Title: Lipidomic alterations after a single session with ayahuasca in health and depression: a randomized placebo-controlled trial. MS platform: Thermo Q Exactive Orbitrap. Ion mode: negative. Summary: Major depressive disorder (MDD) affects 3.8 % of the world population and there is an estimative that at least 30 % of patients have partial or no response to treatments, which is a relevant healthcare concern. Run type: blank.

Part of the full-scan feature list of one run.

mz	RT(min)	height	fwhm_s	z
463.3025	1.06	2.4e5	4	-
312.1719	1.06	2.3e5	10	-
514.3243	1.06	1.9e5	4	-
393.1713	1.06	1.2e5	7	-
297.1343	1.06	1.1e5	9	-
463.0122	1.06	1.1e5	36	-
357.1554	1.06	9.5e4	6	-
463.1973	1.08	2.1e5	5	-
144.0275	1.08	1.9e5	5	-
140.9128	1.08	1.4e5	49	-
313.1650	1.08	1.1e5	11	-
131.0350	1.08	6.7e4	27	-
417.1916	1.09	8.3e4	4	-
139.0766	1.09	8.3e4	10	-
147.0131	1.09	8.1e4	56	-
209.0670	1.09	7.3e4	21	-
353.1997	1.09	6.9e4	5	-
796.3553	1.11	2.7e5	4	1
343.2349	1.11	7.3e4	4	-
319.1903	1.11	6.5e4	4	-
769.3359	1.12	2.3e5	4	1
346.2090	1.12	1.6e5	6	-
172.9653	1.12	1.0e5	36	-
235.9208	1.12	7.3e4	42	-
146.9738	1.12	7.2e4	12	-
516.8638	1.12	7.2e4	7	-
117.0557	1.12	7.0e4	43	-
431.2283	1.12	6.6e4	12	-
491.2285	1.14	2.8e5	4	1
123.0564	1.14	7.0e4	14	-
337.9094	1.14	6.9e4	29	-
256.9579	1.15	1.9e5	72	-
118.9695	1.15	1.5e5	88	-
141.0277	1.15	9.3e4	5	-
175.9540	1.15	7.1e4	36	-
146.9598	1.16	1.7e5	20	-
487.3134	1.16	1.3e5	4	-
165.0192	1.16	1.0e5	12	-
172.9500	1.16	9.8e4	25	-
130.0872	1.16	8.1e4	9	-
429.1238	1.16	7.5e4	4	-
474.8537	1.17	2.4e5	95	-
299.1497	1.17	9.3e4	114	-
336.8938	1.17	7.0e4	21	-
424.8561	1.17	6.7e4	9	-
345.2029	1.19	4.1e5	4	-
144.0277	1.19	2.1e5	16	-
254.9065	1.19	1.2e5	136	-
490.2884	1.19	1.0e5	4	-
141.0114	1.20	4.0e5	34	-
219.1058	1.20	2.8e5	4	-
811.3462	1.20	6.5e4	4	-
835.3916	1.21	3.2e5	5	1
838.3653	1.21	1.1e5	4	-
505.2440	1.21	6.6e4	4	-
445.1867	1.24	3.6e5	6	-
410.1618	1.24	1.2e5	9	-
125.9000	1.24	1.1e5	18	-
398.9271	1.24	6.6e4	19	-
495.1790	1.25	7.7e4	7	-
695.2990	1.26	2.2e5	6	1
477.2493	1.26	1.2e5	4	-
132.9235	1.26	6.6e4	16	-
446.1897	1.27	9.6e4	4	-
336.8934	1.29	8.5e4	13	-
231.0873	1.29	7.4e4	35	-
519.2591	1.30	1.0e5	4	-
169.1233	1.30	7.1e4	13	-
251.1481	1.31	7.6e4	44	-
274.8794	1.31	7.4e4	21	-
631.3914	1.32	1.1e5	4	-
223.0286	1.33	7.8e4	27	-
141.0625	1.35	1.8e5	5	-
434.8863	1.36	8.2e4	18	-
494.9073	1.36	7.7e4	14	-
402.9997	1.37	1.1e5	18	-
374.9195	1.37	9.3e4	14	-
737.3090	1.37	8.5e4	4	-
112.0016	1.37	7.2e4	18	-
424.1776	1.37	6.8e4	13	-
761.3546	1.38	3.8e5	5	1
238.9939	1.38	1.9e5	19	-
764.3286	1.38	1.4e5	4	1
290.1692	1.38	7.1e4	9	-
127.8973	1.38	6.6e4	13	-
320.9968	1.40	2.7e5	20	-
412.9047	1.40	2.0e5	16	-
142.9750	1.40	1.4e5	12	-
430.8605	1.40	1.3e5	23	-
625.1636	1.40	9.4e4	4	-
330.9016	1.41	2.1e5	19	-
146.9740	1.41	6.6e4	13	-
270.9350	1.42	2.0e5	20	-
352.9379	1.42	1.5e5	13	-
162.9398	1.42	1.3e5	14	-
533.2757	1.43	2.7e5	5	1
689.1761	1.45	1.3e5	4	-
408.8789	1.45	1.1e5	13	-
1077.5216	1.45	8.7e4	4	-
146.9601	1.46	1.8e5	16	-
470.2790	1.46	7.9e4	33	-
397.2053	1.47	1.5e5	5	-
172.9501	1.47	1.0e5	33	-
284.9903	1.47	7.7e4	49	-
125.9000	1.49	8.9e4	9	-
431.2286	1.49	7.2e4	5	-
549.2946	1.51	1.2e5	5	-
146.9178	1.51	7.2e4	20	-
357.9744	1.52	7.4e4	73	-
469.1395	1.54	3.1e5	5	1
431.1836	1.54	1.2e5	4	-
499.1713	1.54	1.1e5	4	-
141.0111	1.56	3.8e5	22	-
171.0200	1.56	1.1e5	41	-
217.1080	1.56	9.1e4	24	-
376.9436	1.56	7.0e4	26	-
233.1032	1.57	3.5e5	5	-
293.1246	1.57	1.6e5	4	-
112.0016	1.57	6.9e4	34	-
214.9684	1.58	8.6e4	20	-
416.8842	1.58	6.9e4	13	-
401.2177	1.61	8.0e4	64	-
575.2860	1.62	7.0e4	3	-
140.9716	1.63	1.7e5	21	-
146.9184	1.63	8.4e4	35	-
146.9602	1.65	1.7e5	27	-
172.9507	1.65	9.1e4	24	-
116.0798	1.65	6.7e4	12	-
276.9682	1.65	6.6e4	36	-
519.2401	1.67	9.0e4	12	-
467.3123	1.68	1.5e5	11	-
147.0131	1.68	7.1e4	17	-
141.0122	1.69	3.1e5	12	-
387.2024	1.69	8.4e4	33	-
111.0200	1.69	7.1e4	19	-
125.0431	1.72	2.3e5	6	-
187.0610	1.72	7.6e4	18	-
117.0557	1.72	7.2e4	22	-
176.9836	1.72	7.1e4	16	-
282.2521	1.72	6.9e4	13	-
150.9887	1.72	6.8e4	12	-
154.9407	1.72	6.8e4	7	-
259.1551	1.72	6.7e4	65	-
130.9922	1.73	2.9e5	6	-
125.9001	1.74	1.1e5	27	-
301.1656	1.74	6.7e4	3	-
213.0767	1.75	6.6e4	12	-
396.1459	1.77	8.3e4	66	-
267.2329	1.77	7.9e4	62	-
285.2071	1.77	7.9e4	46	-
225.1130	1.77	7.1e4	16	-
561.3069	1.79	1.0e5	9	-
290.9058	1.79	6.8e4	30	-
290.1690	1.79	6.6e4	46	-
141.0627	1.80	1.4e5	7	-
272.8833	1.80	7.8e4	101	-
144.0276	1.81	1.5e5	10	-
172.9502	1.81	1.0e5	23	-
229.1080	1.81	6.9e4	71	-
253.1442	1.83	7.8e4	13	-
227.0924	1.84	7.5e4	21	-
175.9541	1.84	7.1e4	33	-
257.1030	1.85	8.3e4	96	-
255.1237	1.85	7.5e4	62	-
295.1189	1.86	1.7e5	5	-
287.0445	1.86	6.5e4	11	-
474.9079	1.89	7.4e4	7	-
144.0277	1.90	1.9e5	16	-
291.0074	1.90	1.3e5	9	-
165.0407	1.90	9.2e4	18	-
243.1599	1.90	8.0e4	53	-
387.0260	1.91	4.2e5	7	1
141.0111	1.91	4.0e5	10	-
140.9728	1.91	2.2e5	13	-
358.9452	1.91	1.9e5	8	-
469.0285	1.91	1.1e5	5	-
463.0119	1.91	8.6e4	5	-
327.0003	1.91	7.4e4	16	-
337.2358	1.91	7.3e4	7	-
197.9631	1.92	2.2e5	7	-
141.0608	1.92	2.0e5	10	-
306.0265	1.92	1.4e5	7	-
209.0042	1.92	1.4e5	13	-
418.9669	1.92	1.3e5	7	-
240.9452	1.92	1.2e5	54	-
283.0285	1.92	8.1e4	32	-
373.0102	1.92	7.8e4	5	-
221.1820	1.92	7.5e4	13	-
500.9157	1.92	7.1e4	13	-
440.9489	1.92	7.0e4	14	-
231.9434	1.92	6.7e4	51	-
122.0248	1.92	6.7e4	35	-
316.9242	1.94	1.5e5	47	-
381.2103	1.94	1.2e5	4	-
141.0260	1.94	1.0e5	15	-
213.0767	1.94	7.0e4	13	-
141.0623	1.96	1.7e5	10	-
294.9425	1.97	6.9e4	35	-
343.1760	2.00	6.6e4	15	-
131.0349	2.01	8.4e4	25	-
